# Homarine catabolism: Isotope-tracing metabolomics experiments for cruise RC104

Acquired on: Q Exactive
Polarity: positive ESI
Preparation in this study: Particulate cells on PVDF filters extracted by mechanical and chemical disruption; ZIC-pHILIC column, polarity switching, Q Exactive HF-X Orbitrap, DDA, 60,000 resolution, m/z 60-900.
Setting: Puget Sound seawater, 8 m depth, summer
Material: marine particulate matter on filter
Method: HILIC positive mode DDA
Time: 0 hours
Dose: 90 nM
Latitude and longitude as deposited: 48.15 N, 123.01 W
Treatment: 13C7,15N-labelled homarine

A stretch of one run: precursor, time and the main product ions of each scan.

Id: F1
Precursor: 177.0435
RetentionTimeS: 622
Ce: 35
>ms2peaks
154.0120 [4%] | 153.9756 [9%] | 153.9367 [5%] | 149.0233 [100%] |
135.9653 [5%] | 121.0285 [4%] | 117.0743 [12%] | 112.0879 [4%] |
76.9286 [9%]
$$$$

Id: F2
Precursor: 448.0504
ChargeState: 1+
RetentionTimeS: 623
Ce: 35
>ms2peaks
362.2456 [50%] | 324.9813 [51%] | 317.8407 [57%] | 240.0988 [50%] |
179.0404 [100%]
$$$$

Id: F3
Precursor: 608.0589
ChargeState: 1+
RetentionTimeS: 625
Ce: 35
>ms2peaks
571.9135 [26%] | 340.0473 [48%] | 338.0499 [60%] | 289.0405 [35%] |
287.0440 [54%] | 226.7957 [32%] | 226.7793 [26%] | 203.2282 [24%] |
181.0372 [50%] | 179.0406 [100%] | 177.0432 [52%] | 168.0649 [23%] |
73.0196 [27%] | 59.9753 [26%] | 54.9575 [26%]
$$$$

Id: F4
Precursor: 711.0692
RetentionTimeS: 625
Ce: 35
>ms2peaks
567.1031 [3%] | 393.0505 [5%] | 391.0531 [12%] | 340.0472 [28%] |
338.0500 [96%] | 336.0531 [49%] | 287.0438 [16%] | 285.0467 [72%] |
283.0496 [54%] | 271.8118 [3%] | 268.2763 [2%] | 232.0443 [5%] |
230.0468 [4%] | 181.0377 [5%] | 179.0405 [67%] | 177.0435 [100%] |
172.0099 [3%] | 158.9497 [2%] | 124.0400 [3%] | 105.0905 [4%] |
101.8570 [3%] | 90.0612 [8%] | 88.0642 [52%] | 86.9802 [2%] |
76.9180 [3%] | 73.0348 [3%] | 71.0378 [14%] | 61.9010 [2%]
$$$$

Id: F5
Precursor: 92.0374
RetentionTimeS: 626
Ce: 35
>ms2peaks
92.0374 [10%] | 72.9871 [7%] | 69.8957 [7%] | 67.0956 [8%] |
66.0221 [7%] | 65.0267 [20%] | 52.0190 [100%]
$$$$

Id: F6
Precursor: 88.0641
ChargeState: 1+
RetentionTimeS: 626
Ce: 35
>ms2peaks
73.0974 [4%] | 71.0499 [8%] | 70.0658 [100%] | 70.0295 [9%]
$$$$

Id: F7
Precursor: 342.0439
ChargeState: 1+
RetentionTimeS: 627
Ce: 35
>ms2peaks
330.3312 [56%] | 325.9804 [52%] | 317.1750 [51%] | 291.1160 [54%] |
276.1085 [48%] | 243.9959 [61%] | 181.0382 [97%] | 179.0407 [100%] |
97.0546 [50%] | 90.0614 [67%] | 88.0644 [58%] | 75.8849 [48%]
$$$$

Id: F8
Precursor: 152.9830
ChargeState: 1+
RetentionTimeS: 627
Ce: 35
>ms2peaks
145.9337 [43%] | 135.0803 [59%] | 119.0407 [44%] | 111.0808 [72%] |
90.9233 [40%] | 81.0176 [100%] | 59.0692 [49%]
$$$$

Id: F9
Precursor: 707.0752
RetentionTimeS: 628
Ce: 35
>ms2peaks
608.8679 [2%] | 336.0529 [92%] | 283.0497 [93%] | 230.0469 [7%] |
213.9802 [32%] | 202.9087 [2%] | 200.8690 [2%] | 194.0706 [2%] |
177.0435 [100%] | 106.8631 [2%] | 88.0642 [33%] | 71.0378 [13%]
$$$$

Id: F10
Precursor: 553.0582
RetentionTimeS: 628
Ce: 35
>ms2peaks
506.5912 [28%] | 409.2314 [27%] | 342.0454 [32%] | 340.0482 [74%] |
338.0501 [66%] | 285.0473 [55%] | 279.2319 [30%] | 271.8127 [42%] |
254.8316 [27%] | 222.9608 [29%] | 220.0593 [100%] | 211.9144 [26%] |
179.0407 [30%] | 177.0438 [64%] | 88.0642 [47%] | 82.8714 [26%] |
76.1040 [32%] | 72.9212 [24%] | 72.9003 [26%] | 61.9250 [27%]
$$$$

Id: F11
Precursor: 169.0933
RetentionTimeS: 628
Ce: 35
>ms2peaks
169.0932 [6%] | 151.9786 [5%] | 151.0826 [5%] | 133.9678 [2%] |
125.1076 [2%] | 124.0065 [100%] | 123.0802 [1%] | 122.0847 [11%] |
115.9576 [1%] | 105.9962 [7%] | 104.0743 [17%] | 102.0224 [1%] |
75.0763 [1%] | 74.9316 [7%]
$$$$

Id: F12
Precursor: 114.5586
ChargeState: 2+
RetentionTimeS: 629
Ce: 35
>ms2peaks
222.3455 [14%] | 158.7950 [6%] | 111.0961 [5%] | 104.8180 [5%] |
103.9836 [5%] | 103.9318 [6%] | 100.4028 [5%] | 98.0969 [19%] |
98.0604 [10%] | 97.0847 [6%] | 97.0653 [7%] | 96.0812 [13%] |
94.8977 [5%] | 93.2903 [6%] | 91.0630 [6%] | 85.1098 [6%] |
85.0766 [6%] | 79.2618 [6%] | 79.0549 [7%] | 75.2000 [5%] |
73.3483 [5%] | 72.7541 [6%] | 72.0815 [100%] | 70.0658 [10%] |
69.0706 [10%] | 58.0660 [6%] | 55.0550 [8%] | 53.4325 [5%]
$$$$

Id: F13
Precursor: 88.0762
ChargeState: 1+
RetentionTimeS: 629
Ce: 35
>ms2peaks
88.0763 [100%] | 71.0498 [7%] | 70.0659 [82%] | 70.0294 [4%] |
66.9662 [4%]
$$$$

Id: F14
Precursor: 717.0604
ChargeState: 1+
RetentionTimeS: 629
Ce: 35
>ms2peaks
715.1274 [5%] | 397.0414 [4%] | 395.0481 [4%] | 393.0515 [5%] |
344.0412 [12%] | 342.0443 [64%] | 340.0471 [82%] | 338.0502 [30%] |
336.0522 [6%] | 301.9724 [6%] | 291.0380 [4%] | 289.0407 [37%] |
287.0439 [75%] | 285.0469 [48%] | 283.0499 [7%] | 234.0405 [6%] |
232.0432 [6%] | 183.0349 [6%] | 181.0376 [59%] | 179.0406 [100%] |
177.0436 [37%] | 123.9484 [3%] | 105.0904 [4%] | 90.0612 [29%] |
88.0642 [36%] | 73.0347 [8%] | 71.0377 [11%] | 67.8861 [3%]
$$$$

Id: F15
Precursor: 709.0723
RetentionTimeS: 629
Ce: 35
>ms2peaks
575.1400 [2%] | 442.4515 [2%] | 436.9730 [2%] | 391.0532 [5%] |
389.0574 [3%] | 338.0499 [53%] | 336.0531 [63%] | 301.9770 [2%] |
285.0465 [43%] | 283.0497 [64%] | 268.8407 [2%] | 232.0445 [4%] |
230.0469 [8%] | 218.2740 [6%] | 218.2612 [3%] | 217.8841 [2%] |
196.0675 [2%] | 193.7804 [2%] | 179.0406 [30%] | 177.0435 [100%] |
124.0404 [2%] | 107.0883 [2%] | 105.0906 [4%] | 88.0641 [36%] |
71.0378 [13%]
$$$$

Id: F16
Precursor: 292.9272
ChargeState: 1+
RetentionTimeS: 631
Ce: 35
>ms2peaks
256.2689 [56%] | 218.8279 [56%] | 199.0993 [58%] | 159.0628 [55%] |
151.9883 [53%] | 120.1454 [51%] | 93.1210 [53%] | 87.0975 [65%] |
76.1023 [72%] | 74.9316 [84%] | 72.8994 [89%] | 67.0696 [100%] |
67.0537 [63%] | 63.0408 [56%]
$$$$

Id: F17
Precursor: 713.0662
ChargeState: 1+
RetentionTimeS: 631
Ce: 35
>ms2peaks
647.6176 [3%] | 472.4111 [3%] | 446.0544 [4%] | 393.0502 [10%] |
391.0533 [8%] | 342.0437 [8%] | 340.0472 [74%] | 338.0502 [89%] |
336.0529 [21%] | 289.0414 [6%] | 287.0439 [51%] | 285.0469 [88%] |
283.0501 [31%] | 232.0443 [6%] | 230.9435 [3%] | 230.0470 [5%] |
226.8018 [3%] | 181.0379 [20%] | 179.0406 [100%] | 177.0436 [88%] |
106.0086 [3%] | 105.0907 [4%] | 90.0611 [13%] | 88.0642 [44%] |
73.0349 [6%] | 71.0377 [11%] | 64.9375 [3%] | 58.9261 [3%]
$$$$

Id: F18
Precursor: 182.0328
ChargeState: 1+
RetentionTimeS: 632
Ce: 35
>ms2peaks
182.0325 [1%] | 159.0170 [21%] | 154.0104 [1%] | 141.0065 [11%] |
136.0011 [100%] | 122.0603 [6%] | 117.9907 [68%] | 99.9804 [9%] |
99.9710 [2%] | 58.9542 [8%]
$$$$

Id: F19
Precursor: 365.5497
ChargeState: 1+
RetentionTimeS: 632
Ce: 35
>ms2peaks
300.6891 [40%] | 293.0968 [39%] | 218.9212 [100%] | 214.0901 [66%] |
193.8286 [35%] | 193.2303 [38%] | 179.0402 [56%] | 158.0270 [44%] |
72.9384 [38%] | 72.8754 [41%] | 67.0451 [37%]
$$$$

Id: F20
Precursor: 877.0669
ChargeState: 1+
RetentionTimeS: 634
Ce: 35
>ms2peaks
858.0250 [45%] | 642.1191 [46%] | 633.7130 [40%] | 431.3308 [47%] |
409.8941 [43%] | 393.0510 [43%] | 352.0752 [40%] | 342.0433 [47%] |
340.0477 [65%] | 298.8652 [41%] | 287.0438 [49%] | 275.1232 [37%] |
257.1562 [40%] | 256.3232 [44%] | 235.1418 [41%] | 233.0986 [43%] |
220.1893 [44%] | 179.0407 [100%] | 83.9288 [34%] | 81.8871 [35%] |
72.9870 [42%] | 72.9245 [46%] | 70.0709 [44%] | 69.9096 [44%]
$$$$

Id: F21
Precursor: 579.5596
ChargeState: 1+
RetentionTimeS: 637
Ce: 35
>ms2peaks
565.6940 [24%] | 553.4853 [18%] | 389.4716 [21%] | 380.4145 [25%] |
350.1107 [20%] | 250.2249 [20%] | 249.3040 [19%] | 224.0596 [18%] |
214.8240 [100%] | 214.8105 [95%] | 190.0369 [17%] | 73.0358 [17%] |
69.9260 [20%] | 61.9626 [20%] | 61.9297 [18%] | 57.0354 [17%]
$$$$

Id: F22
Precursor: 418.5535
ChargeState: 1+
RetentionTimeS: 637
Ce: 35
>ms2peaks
233.0513 [95%] | 129.9634 [81%] | 88.0639 [88%] | 78.0710 [94%] |
78.0626 [79%] | 76.0210 [90%] | 75.9233 [88%] | 72.9300 [85%] |
66.9096 [100%]
$$$$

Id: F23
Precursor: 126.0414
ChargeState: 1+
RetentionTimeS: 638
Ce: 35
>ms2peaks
121.0360 [32%] | 121.0152 [73%] | 120.0327 [43%] | 119.0358 [36%] |
103.0257 [63%] | 102.0225 [100%] | 101.0254 [64%] | 85.0516 [31%] |
70.0558 [25%] | 70.0071 [21%] | 69.9898 [28%] | 69.9360 [32%]
$$$$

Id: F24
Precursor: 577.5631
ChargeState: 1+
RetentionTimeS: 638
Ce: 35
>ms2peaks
407.2218 [100%] | 193.2231 [85%] | 169.1417 [91%] | 150.1259 [79%] |
114.0143 [87%] | 84.1202 [80%] | 67.0250 [99%] | 53.0471 [80%]
$$$$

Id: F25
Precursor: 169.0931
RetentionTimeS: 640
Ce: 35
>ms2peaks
169.0933 [39%] | 152.8633 [1%] | 151.9787 [6%] | 151.0827 [40%] |
136.0506 [2%] | 133.9679 [3%] | 125.1077 [2%] | 124.0065 [99%] |
122.0846 [70%] | 120.0330 [1%] | 105.9961 [9%] | 104.0742 [100%] |
89.0423 [3%] | 79.8974 [1%] | 75.0762 [3%] | 74.9316 [9%]
$$$$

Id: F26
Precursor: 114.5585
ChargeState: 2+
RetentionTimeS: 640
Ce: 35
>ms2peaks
219.0282 [23%] | 174.6859 [6%] | 174.6778 [6%] | 174.3849 [5%] |
174.3371 [5%] | 111.2919 [4%] | 98.0968 [12%] | 98.0603 [7%] |
96.0813 [14%] | 86.0606 [8%] | 85.0766 [7%] | 84.0293 [5%] |
79.3592 [5%] | 79.0548 [9%] | 75.8748 [6%] | 72.0815 [100%] |
72.0451 [6%] | 70.0658 [9%] | 69.0706 [9%] | 68.0501 [5%] |
59.0611 [7%] | 57.2104 [5%] | 55.0550 [10%] | 52.8570 [5%] |
52.6515 [5%] | 50.1830 [5%]
$$$$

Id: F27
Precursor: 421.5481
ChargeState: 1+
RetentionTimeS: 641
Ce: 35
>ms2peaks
408.2645 [66%] | 380.2827 [100%] | 344.6683 [67%] | 72.8963 [74%] |
66.9967 [72%]
$$$$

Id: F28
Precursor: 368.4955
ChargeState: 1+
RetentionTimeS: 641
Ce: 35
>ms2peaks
296.1720 [94%] | 214.0899 [94%] | 104.1073 [100%] | 77.8701 [80%] |
59.9294 [77%]
$$$$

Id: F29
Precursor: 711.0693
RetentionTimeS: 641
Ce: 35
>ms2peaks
625.6500 [2%] | 485.3193 [2%] | 472.1800 [2%] | 446.0544 [3%] |
444.0550 [2%] | 393.0511 [3%] | 391.0535 [6%] | 389.0562 [4%] |
340.0472 [28%] | 338.0501 [90%] | 336.0530 [41%] | 287.0441 [16%] |
285.0467 [75%] | 283.0497 [49%] | 232.0436 [4%] | 230.0465 [6%] |
218.8341 [8%] | 200.0575 [2%] | 196.0678 [2%] | 194.0706 [2%] |
181.0377 [6%] | 179.0405 [72%] | 177.0435 [100%] | 105.0905 [4%] |
90.0611 [8%] | 88.0642 [39%] | 73.0349 [2%] | 71.0378 [19%]
$$$$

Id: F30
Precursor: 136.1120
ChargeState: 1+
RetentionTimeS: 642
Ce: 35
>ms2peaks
136.1122 [100%] | 121.0889 [2%]
$$$$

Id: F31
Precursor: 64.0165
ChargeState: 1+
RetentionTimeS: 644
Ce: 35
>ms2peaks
59.4910 [100%]
$$$$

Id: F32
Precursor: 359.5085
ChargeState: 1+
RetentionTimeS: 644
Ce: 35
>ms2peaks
313.1073 [59%] | 198.0768 [54%] | 124.0396 [100%] | 83.0117 [58%] |
61.9724 [46%]
$$$$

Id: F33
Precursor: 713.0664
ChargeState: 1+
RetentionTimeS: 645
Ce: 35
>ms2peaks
699.3221 [3%] | 489.0044 [3%] | 400.8392 [3%] | 395.0468 [3%] |
393.0497 [8%] | 391.0541 [6%] | 342.0450 [16%] | 340.0710 [3%] |
340.0473 [79%] | 338.0500 [89%] | 336.0531 [24%] | 296.7408 [3%] |
289.0420 [6%] | 287.0437 [47%] | 285.0468 [84%] | 283.0499 [38%] |
234.0408 [3%] | 232.0442 [7%] | 230.0476 [6%] | 226.8195 [4%] |
181.0377 [21%] | 179.0405 [100%] | 177.0435 [94%] | 105.0905 [4%] |
90.0612 [16%] | 88.0642 [45%] | 73.0349 [5%] | 71.0378 [19%]
$$$$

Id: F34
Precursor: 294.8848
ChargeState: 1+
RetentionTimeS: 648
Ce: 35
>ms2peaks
289.9117 [37%] | 248.8995 [36%] | 145.8172 [34%] | 96.1222 [33%] |
64.0165 [100%]
$$$$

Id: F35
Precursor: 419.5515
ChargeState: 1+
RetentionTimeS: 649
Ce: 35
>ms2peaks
379.7921 [98%] | 363.1691 [80%] | 271.9222 [100%] | 251.0457 [88%] |
230.0265 [75%] | 228.2221 [63%] | 204.2445 [79%] | 149.0230 [78%] |
124.9964 [67%]
$$$$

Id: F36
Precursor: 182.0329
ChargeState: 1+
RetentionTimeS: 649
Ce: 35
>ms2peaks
182.0331 [1%] | 159.0170 [22%] | 154.0107 [2%] | 141.0064 [12%] |
136.0011 [100%] | 117.9907 [69%] | 99.9803 [9%] | 99.9711 [2%] |
58.9541 [8%]
$$$$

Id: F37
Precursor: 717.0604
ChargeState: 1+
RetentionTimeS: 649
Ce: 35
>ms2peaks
550.1571 [2%] | 501.1391 [3%] | 393.0509 [3%] | 344.0419 [15%] |
342.0443 [52%] | 340.0471 [77%] | 338.0500 [27%] | 291.0381 [6%] |
289.0410 [35%] | 287.0439 [74%] | 285.0468 [48%] | 283.0498 [7%] |
236.0392 [3%] | 232.0437 [6%] | 226.0517 [3%] | 183.0349 [5%] |
181.0376 [58%] | 179.0406 [100%] | 177.0436 [39%] | 107.0877 [3%] |
105.0904 [3%] | 98.1121 [2%] | 97.8638 [3%] | 90.0612 [30%] |
88.0642 [37%] | 73.0348 [7%] | 71.0378 [13%]
$$$$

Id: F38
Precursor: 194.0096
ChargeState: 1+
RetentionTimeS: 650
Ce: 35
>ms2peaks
135.0441 [82%] | 123.0113 [47%] | 120.9521 [7%] | 76.0573 [7%] |
72.0815 [100%] | 61.9778 [8%] | 58.0659 [12%]
$$$$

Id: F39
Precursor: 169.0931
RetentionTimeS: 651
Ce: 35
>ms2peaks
169.0931 [39%] | 151.9785 [5%] | 151.0827 [37%] | 136.0507 [2%] |
133.9680 [2%] | 124.0064 [48%] | 122.0845 [63%] | 105.9960 [4%] |
104.0742 [100%] | 89.0424 [3%] | 75.0763 [3%] | 74.9316 [5%]
$$$$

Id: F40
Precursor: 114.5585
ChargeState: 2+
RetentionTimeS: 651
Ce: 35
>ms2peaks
219.1936 [8%] | 219.1804 [18%] | 217.6767 [6%] | 153.4848 [6%] |
148.2508 [5%] | 98.0969 [23%] | 96.0813 [7%] | 86.6613 [5%] |
84.1198 [5%] | 82.2803 [5%] | 79.0548 [14%] | 72.0815 [100%] |
71.8101 [5%] | 70.0658 [10%] | 69.0706 [13%] | 62.5436 [5%] |
59.0611 [8%] | 57.5030 [5%] | 55.0550 [10%] | 54.9118 [5%]
$$$$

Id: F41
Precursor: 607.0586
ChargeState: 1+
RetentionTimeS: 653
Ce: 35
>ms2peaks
540.3793 [16%] | 464.6766 [16%] | 379.9833 [19%] | 342.0437 [28%] |
340.0478 [90%] | 338.0502 [81%] | 336.0553 [19%] | 312.8921 [15%] |
301.9956 [28%] | 287.0439 [52%] | 285.0472 [59%] | 283.0499 [17%] |
217.0010 [72%] | 181.0375 [29%] | 179.0406 [100%] | 177.0434 [90%] |
144.1665 [13%] | 139.0542 [14%] | 114.1509 [13%] | 90.0611 [25%] |
88.0642 [83%] | 71.0378 [24%]
$$$$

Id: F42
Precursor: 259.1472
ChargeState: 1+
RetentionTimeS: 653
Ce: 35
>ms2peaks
244.1048 [41%] | 217.9634 [22%] | 217.1589 [19%] | 216.8306 [48%] |
216.8178 [100%] | 213.9546 [24%] | 212.9592 [35%] | 212.9519 [22%] |
189.9428 [34%] | 184.0846 [33%] | 156.1796 [19%] | 126.0232 [22%] |
107.8695 [20%] | 86.9897 [20%] | 86.9759 [19%] | 59.9074 [21%] |
50.9749 [19%]
$$$$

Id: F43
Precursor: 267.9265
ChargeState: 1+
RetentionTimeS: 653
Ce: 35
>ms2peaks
229.7930 [100%] | 208.8897 [84%] | 136.0008 [80%] | 134.1609 [80%] |
67.0724 [93%] | 67.0056 [79%] | 53.9677 [81%]
$$$$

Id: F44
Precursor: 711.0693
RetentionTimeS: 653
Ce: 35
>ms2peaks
606.4784 [2%] | 445.9607 [2%] | 444.0539 [4%] | 391.0535 [6%] |
340.0472 [28%] | 338.0498 [91%] | 336.0527 [42%] | 302.8922 [2%] |
287.0439 [17%] | 285.0467 [81%] | 283.0498 [52%] | 280.7405 [2%] |
260.2734 [2%] | 232.0436 [4%] | 230.0467 [5%] | 194.0699 [3%] |
181.0376 [8%] | 179.0405 [66%] | 177.0435 [100%] | 172.9866 [2%] |
105.0903 [4%] | 90.0612 [8%] | 88.0642 [43%] | 73.0349 [2%] |
71.0377 [18%] | 60.0562 [2%]
$$$$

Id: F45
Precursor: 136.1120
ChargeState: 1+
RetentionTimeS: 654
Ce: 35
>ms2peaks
136.1121 [100%] | 121.0888 [2%]
$$$$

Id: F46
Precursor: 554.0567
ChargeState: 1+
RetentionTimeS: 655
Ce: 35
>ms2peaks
521.8659 [45%] | 394.8261 [45%] | 340.0471 [90%] | 226.8447 [65%] |
179.0405 [100%] | 177.0435 [68%] | 170.9719 [44%] | 166.8735 [41%] |
158.8622 [58%] | 88.0640 [49%] | 67.0922 [42%]
$$$$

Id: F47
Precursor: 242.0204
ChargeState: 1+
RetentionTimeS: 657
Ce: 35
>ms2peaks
226.1803 [44%] | 218.9871 [49%] | 196.0131 [18%] | 195.9889 [100%] |
195.9711 [39%] | 180.1749 [31%] | 180.0326 [59%] | 177.9786 [42%] |
172.9729 [59%] | 172.1162 [25%] | 170.9758 [36%] | 162.1126 [32%] |
154.9623 [17%] | 152.9649 [19%] | 126.1112 [18%] | 122.0368 [16%] |
117.9155 [16%] | 66.9541 [15%]
$$$$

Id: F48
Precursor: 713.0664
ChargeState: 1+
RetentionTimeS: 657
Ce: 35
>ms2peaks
567.6601 [4%] | 393.0514 [7%] | 391.0540 [8%] | 382.3429 [3%] |
380.0080 [3%] | 342.0438 [15%] | 340.0472 [68%] | 338.0500 [86%] |
336.0532 [19%] | 301.9755 [8%] | 289.0409 [5%] | 287.0439 [48%] |
285.0468 [79%] | 283.0498 [35%] | 234.0413 [4%] | 232.0442 [6%] |
230.0471 [6%] | 196.0672 [4%] | 181.0378 [20%] | 179.0406 [100%] |
177.0436 [80%] | 126.0377 [3%] | 105.0908 [3%] | 90.0612 [13%] |
88.0642 [40%] | 73.0348 [7%] | 72.9355 [4%] | 71.0378 [16%]
$$$$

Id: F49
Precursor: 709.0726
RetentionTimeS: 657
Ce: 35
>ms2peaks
706.5401 [2%] | 653.8566 [2%] | 475.1738 [2%] | 389.0579 [2%] |
338.0734 [3%] | 338.0501 [54%] | 336.0530 [67%] | 299.1825 [2%] |
285.0470 [41%] | 283.0498 [67%] | 255.1756 [2%] | 246.8765 [2%] |
236.0737 [2%] | 230.0472 [6%] | 226.8159 [3%] | 212.8795 [2%] |
179.0406 [32%] | 177.0436 [100%] | 152.9055 [2%] | 107.9664 [2%] |
105.0905 [4%] | 90.0612 [3%] | 88.0642 [35%] | 73.0346 [2%] |
73.0320 [2%] | 71.0378 [13%]
$$$$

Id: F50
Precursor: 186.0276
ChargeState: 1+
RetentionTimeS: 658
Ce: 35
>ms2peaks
186.0275 [4%] | 178.1582 [3%] | 170.1176 [3%] | 163.0117 [25%] |
155.1369 [3%] | 145.0011 [13%] | 139.9957 [100%] | 121.9854 [48%] |
115.1234 [3%] | 103.9747 [4%] | 72.0815 [5%] | 62.9486 [9%]
$$$$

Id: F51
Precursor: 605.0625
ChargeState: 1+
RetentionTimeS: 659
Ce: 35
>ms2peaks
601.5873 [27%] | 524.6105 [25%] | 345.8765 [25%] | 340.0466 [30%] |
338.0498 [79%] | 287.0448 [38%] | 285.0468 [64%] | 283.0502 [34%] |
207.1357 [25%] | 179.0408 [83%] | 177.0436 [100%] | 160.8646 [23%] |
88.0642 [57%] | 71.0377 [32%] | 52.9920 [20%]
$$$$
